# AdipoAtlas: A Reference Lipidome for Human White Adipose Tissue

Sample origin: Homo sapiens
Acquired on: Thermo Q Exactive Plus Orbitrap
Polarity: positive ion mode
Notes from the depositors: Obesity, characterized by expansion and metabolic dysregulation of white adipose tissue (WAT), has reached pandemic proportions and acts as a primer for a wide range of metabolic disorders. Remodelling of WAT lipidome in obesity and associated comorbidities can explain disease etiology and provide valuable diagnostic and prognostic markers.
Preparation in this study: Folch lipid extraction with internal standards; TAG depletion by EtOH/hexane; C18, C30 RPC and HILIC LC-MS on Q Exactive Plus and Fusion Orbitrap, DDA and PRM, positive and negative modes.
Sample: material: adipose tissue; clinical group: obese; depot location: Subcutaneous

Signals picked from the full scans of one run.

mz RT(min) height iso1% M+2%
214.085 30.54 7.3e5 - -
167.013 30.56 9.7e5 - -
145.986 30.56 7.2e5 - -
102.092 30.57 1.5e6 - -
105.954 30.57 8.3e5 - -
100.076 30.59 5.2e6 - -
125.986 30.59 1.7e6 - -
141.000 30.60 2.3e6 - -
100.076 30.62 5.6e6 - -
102.092 30.65 1.6e6 - -
141.000 30.67 2.6e6 - -
214.084 30.67 6.5e5 - -
220.935 30.67 6.5e5 - -
214.095 30.68 6.1e5 - -
125.986 30.70 1.7e6 - -
103.956 30.71 1.9e6 - -
105.954 30.71 7.9e5 4 -
125.986 30.74 1.6e6 - -
114.092 30.74 8.2e5 - -
141.000 30.76 2.8e6 - -
118.065 30.77 2.3e6 - -
102.092 30.77 2.0e6 - -
121.966 30.77 1.1e6 3 -
105.954 30.77 9.4e5 - -
114.092 30.77 7.6e5 - -
214.085 30.77 6.4e5 - -
149.023 30.77 5.9e5 - -
125.986 30.78 1.6e6 - -
220.935 30.78 6.5e5 - -
288.922 30.80 7.9e5 - -
214.084 30.80 7.2e5 - -
141.000 30.81 2.7e6 - -
214.095 30.81 7.2e5 - -
102.092 30.82 1.8e6 - -
145.986 30.82 6.4e5 - -
125.986 30.83 1.5e6 - -
114.092 30.83 7.9e5 - -
103.956 30.84 1.8e6 - -
100.076 30.84 5.1e6 - -
114.092 30.85 8.4e5 - -
100.076 30.86 5.7e6 - -
121.966 30.89 1.0e6 - -
105.954 30.89 7.6e5 - -
125.986 30.90 1.7e6 - -
114.092 30.91 7.9e5 - -
220.935 30.92 6.4e5 - -
167.013 30.93 1.1e6 - -
114.092 30.94 8.0e5 - -
149.023 30.94 5.9e5 - -
102.092 30.95 1.5e6 - -
105.954 30.95 7.5e5 - -
214.084 30.95 7.0e5 - -
141.000 30.96 2.6e6 - -
145.986 30.97 6.7e5 - -
125.986 31.00 1.5e6 - -
141.000 31.02 2.5e6 - -
220.935 31.03 6.4e5 - -
100.076 31.04 5.2e6 - -
214.085 31.04 8.1e5 - -
105.954 31.05 7.7e5 - -
214.095 31.05 7.4e5 10 -
114.092 31.07 8.1e5 - -
125.986 31.08 1.6e6 - -
102.092 31.09 1.7e6 - -
214.084 31.10 7.5e5 - -
103.956 31.11 1.7e6 - -
114.092 31.16 9.1e5 - -
125.986 31.16 1.6e6 - -
220.935 31.17 7.0e5 5 -
141.001 31.21 2.7e6 - -
214.095 31.21 7.2e5 - -
114.092 31.22 8.4e5 - -
100.076 31.22 5.2e6 - -
141.001 31.25 2.6e6 - -
220.935 31.25 6.7e5 - -
103.956 31.26 1.8e6 - -
105.954 31.26 7.8e5 - -
102.092 31.28 1.9e6 - -
214.085 31.29 7.0e5 - -
118.065 31.35 2.3e6 - -
121.966 31.35 9.1e5 - -
214.095 31.35 6.5e5 - -
114.092 31.36 9.1e5 - -
125.986 31.37 1.6e6 - -
121.966 31.39 9.9e5 - -
220.935 31.39 6.7e5 - -
141.000 31.42 2.7e6 - -
214.095 31.42 7.4e5 - -
105.954 31.43 7.1e5 - -
146.980 31.46 5.6e6 - -
114.092 31.46 8.4e5 - -
214.085 31.46 6.6e5 - -
100.076 31.48 5.6e6 - -
102.092 31.48 2.0e6 - -
121.966 31.48 9.3e5 - -
105.954 31.48 7.5e5 - -
125.986 31.49 1.6e6 - -
141.000 31.51 2.6e6 - -
171.149 31.53 6.6e5 - -
102.092 31.54 1.7e6 - -
103.956 31.54 1.5e6 - -
220.935 31.54 6.5e5 - -
100.076 31.55 5.5e6 - -
214.085 31.58 7.9e5 - -
141.000 31.59 2.6e6 - -
103.956 31.60 1.6e6 - -
121.966 31.60 8.9e5 - -
114.092 31.60 8.5e5 - -
100.076 31.61 5.3e6 - -
220.935 31.61 6.6e5 - -
214.095 31.61 7.8e5 - -
167.013 31.63 1.1e6 - -
214.085 31.67 6.9e5 - -
220.935 31.67 6.8e5 - -
146.980 31.67 5.8e6 - -
100.076 31.68 5.7e6 9 -
121.966 31.72 9.3e5 - -
105.954 31.72 7.5e5 - -
214.095 31.73 7.4e5 - -
215.089 31.73 7.2e5 - -
105.954 31.75 6.6e5 - -
102.092 31.76 2.1e6 - -
145.986 31.76 6.1e5 - -
220.935 31.79 6.5e5 - -
125.986 31.80 1.6e6 - -
114.092 31.80 8.5e5 - -
214.084 31.82 6.8e5 - -
103.956 31.83 1.6e6 - -
105.954 31.83 6.9e5 - -
146.980 31.85 5.6e6 - -
167.013 31.86 9.4e5 - -
102.092 31.86 1.8e6 - -
146.980 31.89 5.7e6 - -
141.000 31.89 2.7e6 - -
214.084 31.91 8.2e5 - -
214.095 31.95 6.0e5 - -
141.000 31.96 2.5e6 - -
118.065 31.96 2.3e6 - -
114.092 31.96 8.5e5 - -
220.935 31.96 6.6e5 - -
100.076 31.97 5.5e6 - -
146.980 31.98 5.6e6 - -
103.956 31.98 1.6e6 - -
100.076 32.01 5.4e6 10 -
102.092 32.01 1.6e6 - -
100.076 32.02 6.0e6 9 -
125.986 32.02 1.6e6 - -
114.092 32.02 9.4e5 - -
146.980 32.05 5.6e6 - -
141.000 32.06 2.5e6 - -
220.935 32.09 6.9e5 - -
102.092 32.10 1.6e6 - -
167.013 32.10 1.1e6 - -
103.956 32.14 1.5e6 - -
141.000 32.15 2.6e6 - -
105.954 32.15 6.8e5 - -
214.095 32.15 6.2e5 - -
100.076 32.18 5.7e6 - -
125.986 32.19 1.6e6 - -
114.092 32.19 8.4e5 - -
214.085 32.22 6.7e5 - -
103.956 32.23 1.5e6 - -
125.986 32.24 1.6e6 - -
141.000 32.25 2.6e6 - -
145.986 32.29 5.9e5 - -
228.069 32.31 6.2e5 - -
146.980 32.31 5.3e6 - -
220.935 32.31 6.4e5 - -
149.023 32.31 5.9e5 - -
141.000 32.32 2.5e6 - -
103.956 32.33 1.6e6 - -
146.980 32.34 5.8e6 - -
102.092 32.34 1.7e6 - -
125.986 32.34 1.5e6 - -
214.084 32.34 7.0e5 - -
214.085 32.37 7.1e5 - -
100.076 32.37 5.3e6 - -
125.986 32.37 1.6e6 - -
105.954 32.37 6.9e5 - -
100.076 32.40 5.3e6 - -
220.935 32.42 6.2e5 - -
100.076 32.43 5.8e6 - -
102.092 32.43 2.0e6 - -
141.000 32.46 2.6e6 - -
214.095 32.46 7.4e5 11 6
114.092 32.47 8.5e5 - -
214.084 32.50 7.1e5 - -
146.980 32.51 5.2e6 - -
149.023 32.52 6.0e5 - -
100.076 32.53 5.3e6 - -
125.986 32.53 1.6e6 - -
220.935 32.54 6.4e5 - -
100.076 32.55 5.4e6 - -
214.084 32.56 7.3e5 - -
103.956 32.59 1.6e6 - -
212.074 32.59 1.4e6 - -
121.966 32.59 9.3e5 - -
100.076 32.63 5.3e6 - -
102.092 32.63 1.8e6 - -
125.987 32.63 1.6e6 - -
